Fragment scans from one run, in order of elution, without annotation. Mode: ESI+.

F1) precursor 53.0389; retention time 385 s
53.0389 999
51.0233 90
50.0155 18

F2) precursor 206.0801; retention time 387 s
70.0651 999
112.0868 962
206.0801 699
129.1130 33
116.0527 25

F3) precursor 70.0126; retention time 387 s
56.9650 999
67.5100 272
58.5047 54
68.0496 33
68.0116 20

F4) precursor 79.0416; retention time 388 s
56.9650 999
79.0416 759
53.0025 344
76.5151 231
67.5099 172
55.0181 112
52.0311 85
53.0389 56
58.5048 47
51.0233 33

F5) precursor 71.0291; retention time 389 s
59.5213 999
71.0291 786
68.5264 717
54.0341 243
58.9980 209
53.0389 193
60.0216 144
56.9651 105
55.9345 94
69.0268 74

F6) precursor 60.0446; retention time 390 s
60.0446 999
60.0810 328
60.0527 194

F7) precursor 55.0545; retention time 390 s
55.0545 999
53.0389 342
53.0025 170
51.0233 10

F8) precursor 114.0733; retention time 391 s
72.9371 999
90.9476 648
91.0573 287
108.9582 178
73.0468 69
72.0808 58
71.0292 29

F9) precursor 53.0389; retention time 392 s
53.0389 999
51.0233 81
50.0154 25

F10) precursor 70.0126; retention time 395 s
56.9651 999
67.5099 189
68.0496 26
55.9742 21

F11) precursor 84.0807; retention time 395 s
84.0808 999
56.0498 468

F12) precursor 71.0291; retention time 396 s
59.5213 999
71.0292 677
68.5265 491
54.0341 251
58.9980 182
55.9346 81
53.0390 70
53.0024 61

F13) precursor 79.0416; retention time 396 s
56.9650 999
79.0416 837
53.0025 367
76.5151 250
67.5099 186
55.0181 143
52.0311 78
53.0389 58
71.0129 35
58.5048 22

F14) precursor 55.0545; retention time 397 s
55.0545 999
53.0389 344
53.0025 156
51.0234 10

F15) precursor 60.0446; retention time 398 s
60.0446 999
60.0810 267
60.0527 152

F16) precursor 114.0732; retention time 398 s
72.9371 999
90.9476 617
91.0573 270
108.9582 165
73.0468 62
72.0808 54
71.0291 38

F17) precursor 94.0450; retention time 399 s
71.0292 999
80.0344 752
53.0388 350
85.0704 135
61.0220 120

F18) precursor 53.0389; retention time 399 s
53.0389 999
51.0233 100
50.0154 31

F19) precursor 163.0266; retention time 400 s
117.0213 999
163.0267 699
139.9821 110
116.9663 32
82.0525 27

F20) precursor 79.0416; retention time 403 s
79.0415 999
56.9650 818
53.0025 432
67.5099 228
76.5151 194
55.0181 152
52.0311 77
53.0388 47
58.5047 35
74.9751 21

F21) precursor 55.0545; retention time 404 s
55.0545 999
53.0389 396
53.0025 146
51.0232 19

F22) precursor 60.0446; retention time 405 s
60.0446 999
60.0810 222

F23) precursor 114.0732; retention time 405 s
72.9371 999
90.9476 633
91.0572 284
108.9581 174
73.0467 67
72.0807 57
71.0291 37

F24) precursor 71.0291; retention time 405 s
68.5264 999
59.5214 869
71.0291 808
54.0341 265
58.9980 207
55.9348 153
69.0268 131
60.0218 77
53.0389 77
53.0025 73

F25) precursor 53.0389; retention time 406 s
53.0389 999
51.0233 79
50.0155 19

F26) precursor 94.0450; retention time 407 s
71.0291 999
80.0344 442
53.0389 329

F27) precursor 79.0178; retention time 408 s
56.9651 999
53.0025 529
76.5151 278
67.5099 227
55.0181 160
52.0311 124
53.0389 41
58.5047 29
54.0103 29
74.9754 24

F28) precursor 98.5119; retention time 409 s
70.0651 999
71.0684 69
56.9650 67
68.0495 28
87.0039 26
71.0601 23
72.9371 20

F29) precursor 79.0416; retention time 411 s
79.0416 999
56.9651 913
53.0025 514
76.5151 222
67.5100 197
55.0182 157
52.0312 93
53.0389 47
51.0234 30
58.5048 28

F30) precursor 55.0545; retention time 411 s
55.0545 999
53.0389 378
53.0025 163
51.0232 13

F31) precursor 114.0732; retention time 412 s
72.9371 999
90.9476 621
91.0572 303
108.9582 169
73.0468 70
72.0808 50
71.0291 30

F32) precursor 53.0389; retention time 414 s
53.0389 999
51.0233 91
50.0155 18

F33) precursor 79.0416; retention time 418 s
79.0416 999
56.9650 808
53.0025 467
76.5151 194
67.5100 165
55.0181 142
52.0311 80
53.0389 33
51.0232 24
71.0129 24

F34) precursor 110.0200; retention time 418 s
87.0039 999
105.0031 724
96.0093 237
100.0242 234
86.9925 220
82.0650 202
68.9819 186

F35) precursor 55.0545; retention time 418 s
55.0545 999
53.0389 364
53.0025 157
51.0233 18

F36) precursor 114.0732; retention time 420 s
72.9371 999
90.9476 620
91.0573 315
108.9582 161
73.0468 74
72.0808 58

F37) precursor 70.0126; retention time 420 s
56.9650 999
67.5100 167
68.0495 60

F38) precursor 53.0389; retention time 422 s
53.0389 999
51.0233 78
50.0154 19

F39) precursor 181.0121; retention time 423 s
130.0247 999
138.9852 534
87.0188 500
124.0504 328
136.1107 313
93.9519 276
135.8266 276

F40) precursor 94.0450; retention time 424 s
71.0291 999
80.0342 603
53.0389 262

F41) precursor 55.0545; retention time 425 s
55.0545 999
53.0389 363
53.0025 157
51.0233 14

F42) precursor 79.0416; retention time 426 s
79.0416 999
56.9650 814
53.0025 500
76.5151 186
67.5099 167
55.0181 157
52.0310 102
58.5048 33
53.0389 29
61.0399 26

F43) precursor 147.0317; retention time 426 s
70.0651 999
128.9504 377
147.0319 258
124.0148 219
123.9642 208
129.9691 157
88.9683 69
55.9347 65
103.9894 45
142.0253 37

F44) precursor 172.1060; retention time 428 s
126.1008 999
135.0678 128
134.0600 86
172.1064 64
155.0070 57
127.0122 49
137.0691 39
148.9770 37
106.0651 35

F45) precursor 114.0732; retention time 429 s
72.9371 999
90.9476 668
91.0572 316
108.9581 176
73.0467 76
72.0808 62
71.0290 34

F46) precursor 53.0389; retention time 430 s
53.0389 999
51.0233 94
50.0154 19

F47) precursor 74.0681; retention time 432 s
56.0579 999
74.0680 263
59.5213 58
68.5264 51
57.0338 50
71.0289 40
57.0450 36
54.0422 25

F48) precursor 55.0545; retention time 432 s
55.0545 999
53.0389 341
53.0025 145
51.0233 12

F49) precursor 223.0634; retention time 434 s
223.0634 999
207.0321 137
189.9295 44
69.9232 43

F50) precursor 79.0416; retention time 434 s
79.0416 999
56.9650 795
53.0025 444
67.5100 227
76.5151 175
55.0181 139
52.0311 89
71.0127 39
53.0389 22
54.0103 22

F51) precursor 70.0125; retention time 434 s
56.9650 999
67.5100 217
58.5048 32
53.0389 29
68.0497 22

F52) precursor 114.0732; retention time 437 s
72.9371 999
90.9476 657
91.0573 328
108.9582 172
73.0468 75
72.0808 56

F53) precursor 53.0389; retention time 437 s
53.0389 999
51.0233 65
50.0155 20

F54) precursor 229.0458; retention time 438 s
193.0696 999
229.0465 388
144.9610 66
171.0874 45
150.0632 43
116.9652 28
154.2035 26
223.1491 26
102.9364 25
82.0361 24

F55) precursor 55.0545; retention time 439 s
55.0545 999
53.0389 313
53.0025 162
51.0233 14

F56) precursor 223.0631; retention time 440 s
223.0634 999
207.0323 145
156.8913 43

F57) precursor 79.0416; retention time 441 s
79.0416 999
56.9651 630
53.0025 426
76.5152 143
67.5100 131
55.0181 129
52.0310 83
53.0389 31
58.5048 29
51.0232 25

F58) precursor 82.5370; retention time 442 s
71.0291 999
80.0344 518
55.0546 480
77.0082 162
58.9981 140
60.0218 57
53.0027 50
56.0498 49
80.0577 49
59.9988 45

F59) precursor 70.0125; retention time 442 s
56.9651 999
67.5100 244
58.5049 29
63.4757 24
68.0498 22

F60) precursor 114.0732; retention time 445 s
72.9371 999
90.9476 621
91.0573 331
108.9582 160
73.0468 80
72.0808 63
71.0291 24

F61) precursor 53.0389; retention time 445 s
53.0389 999
51.0233 83
50.0155 22

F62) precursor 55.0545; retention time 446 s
55.0546 999
53.0389 379
53.0026 158
51.0233 18

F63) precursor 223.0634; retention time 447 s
223.0632 999
207.0317 85
86.9606 58
73.9074 35
53.9985 35
53.9747 33

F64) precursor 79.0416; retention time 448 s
79.0416 999
56.9651 659
53.0025 435
76.5151 190
55.0181 155
67.5100 138
52.0311 93
53.0389 29
71.0129 27
51.0233 17

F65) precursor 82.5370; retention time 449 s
71.0291 999
80.0343 518
55.0545 351
77.0083 161
58.9980 112
60.0218 76
53.0026 45
80.0574 36
62.0240 36
59.9988 34

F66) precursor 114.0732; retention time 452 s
72.9371 999
90.9476 669
91.0573 374
108.9582 169
73.0467 96
72.0808 69
71.0290 34

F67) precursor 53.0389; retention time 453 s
53.0389 999
51.0232 84
50.0155 25

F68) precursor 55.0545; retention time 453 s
55.0545 999
53.0389 348
53.0025 153
51.0232 8

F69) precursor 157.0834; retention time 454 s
157.0835 999
115.9641 244
133.9748 119
74.9308 67
74.9376 34
126.9552 20
151.9608 19
92.9482 15
97.0279 15
77.8770 12

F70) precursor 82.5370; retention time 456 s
71.0291 999
80.0343 424
55.0546 410
77.0083 158
58.9980 132
80.0574 69
53.0025 53
55.0182 50
62.0240 48
59.9988 38

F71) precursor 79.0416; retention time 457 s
79.0416 999
56.9651 667
53.0025 463
76.5151 172
67.5100 168
55.0182 144
52.0311 85
58.5048 28
53.0389 27
50.0155 25

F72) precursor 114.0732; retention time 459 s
72.9371 999
90.9476 648
91.0573 380
108.9582 162
73.0468 97
72.0808 60
71.0291 41

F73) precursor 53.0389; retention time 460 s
53.0389 999
51.0233 88
50.0154 25

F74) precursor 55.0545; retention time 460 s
55.0545 999
53.0389 364
53.0025 155
51.0233 13

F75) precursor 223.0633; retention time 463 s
223.0632 999
207.0327 96
177.0440 53
215.0727 49
192.8661 47
66.8868 38

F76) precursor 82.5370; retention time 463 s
71.0291 999
80.0344 467
55.0546 363
58.9981 145
77.0084 130
60.0217 60
53.0025 56
80.0576 43
78.0093 35
62.0238 34

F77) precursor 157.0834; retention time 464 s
157.0835 999
115.9640 308
133.9748 137
74.9375 61
92.9480 35
56.9653 32
144.9659 24
115.0863 22
151.9601 21
126.9551 18

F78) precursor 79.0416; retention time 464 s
79.0416 999
56.9651 673
53.0025 438
76.5151 182
67.5100 143
55.0182 125
52.0311 88
53.0389 26
71.0128 24
51.0233 20

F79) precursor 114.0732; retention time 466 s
72.9371 999
90.9476 648
91.0572 438
108.9582 170
73.0467 103
71.0291 54
72.0808 54
80.0343 22

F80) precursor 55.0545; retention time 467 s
55.0545 999
53.0389 373
53.0025 168
51.0234 15
50.0153 10

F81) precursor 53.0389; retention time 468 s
53.0389 999
51.0233 99
50.0155 21

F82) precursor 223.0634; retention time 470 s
223.0636 999
180.9629 168
199.9958 89
207.0316 80
189.8371 70
166.0761 63
205.8112 61
151.9758 58
131.1409 52
58.0389 43

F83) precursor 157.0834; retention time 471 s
115.9640 999
157.0836 580
133.9748 518
74.9376 230
92.9480 140
126.9557 70
53.9392 68
97.0647 62
133.9490 54
70.0225 50

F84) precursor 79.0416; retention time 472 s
79.0416 999
56.9651 662
53.0025 425
55.0182 157
76.5151 154
67.5099 128
52.0311 95
71.0127 25
50.0155 24
53.0389 23

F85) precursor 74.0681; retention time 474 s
56.0579 999
74.0680 275
59.5213 112
71.0292 82
68.5265 73
57.0338 56
60.0217 51
57.0450 29

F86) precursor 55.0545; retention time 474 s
55.0545 999
53.0389 399
53.0025 154
51.0233 25

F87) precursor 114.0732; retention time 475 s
72.9371 999
90.9476 659
91.0573 442
108.9582 163
73.0468 109
72.0808 67
71.0291 50
80.0343 24

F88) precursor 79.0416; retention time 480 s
79.0416 999
56.9651 657
53.0025 495
55.0182 155
67.5099 154
76.5151 143
52.0311 89
53.0389 39
71.0128 24
51.0233 23

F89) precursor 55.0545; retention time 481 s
55.0545 999
53.0389 380
53.0025 158
51.0232 18

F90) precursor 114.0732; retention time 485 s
72.9371 999
90.9476 637
91.0573 523
108.9582 184
73.0468 125
72.0807 85
71.0290 36
80.0343 28

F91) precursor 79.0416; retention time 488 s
79.0416 999
56.9651 596
53.0025 447
55.0182 146
76.5152 140
67.5100 133
52.0311 84
71.0128 25
50.0154 25
53.0388 24

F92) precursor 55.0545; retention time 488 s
55.0545 999
53.0389 366
53.0025 160
51.0232 18

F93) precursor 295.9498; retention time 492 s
249.9446 999
295.9501 118
236.9133 102
278.9237 98
260.9131 65
169.0289 33

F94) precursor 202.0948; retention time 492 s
202.0949 999
179.0316 147
174.0544 53
197.0432 52
189.0627 50
181.0168 49
120.0955 47
131.8775 45
72.9247 42
63.9807 39

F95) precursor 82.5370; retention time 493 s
71.0291 999
80.0343 476
55.0545 347
58.9980 162
77.0083 145
53.0025 52
80.0576 47
62.0241 43
60.0219 34
56.0498 33

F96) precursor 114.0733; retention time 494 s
72.9371 999
90.9476 648
91.0573 516
108.9582 185
73.0468 125
72.0808 78
71.0291 63
80.0343 40

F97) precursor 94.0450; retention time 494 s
71.0291 999
80.0343 667
53.0390 126
92.0526 105
62.0238 49
77.0084 23
60.0449 22

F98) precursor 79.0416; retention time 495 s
79.0417 999
56.9651 639
53.0026 440
67.5100 156
55.0182 147
76.5151 136
52.0311 72
71.0127 29
53.0390 26
53.9978 15

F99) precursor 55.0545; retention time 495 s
55.0546 999
53.0389 365
53.0026 126
51.0233 15

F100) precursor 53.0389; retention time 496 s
53.0389 999
51.0233 92
50.0154 25

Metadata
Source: Homo sapiens
Sample: material: plasma; method: LC-MS/MS positive, data-dependent MS2 setting IE0
Title: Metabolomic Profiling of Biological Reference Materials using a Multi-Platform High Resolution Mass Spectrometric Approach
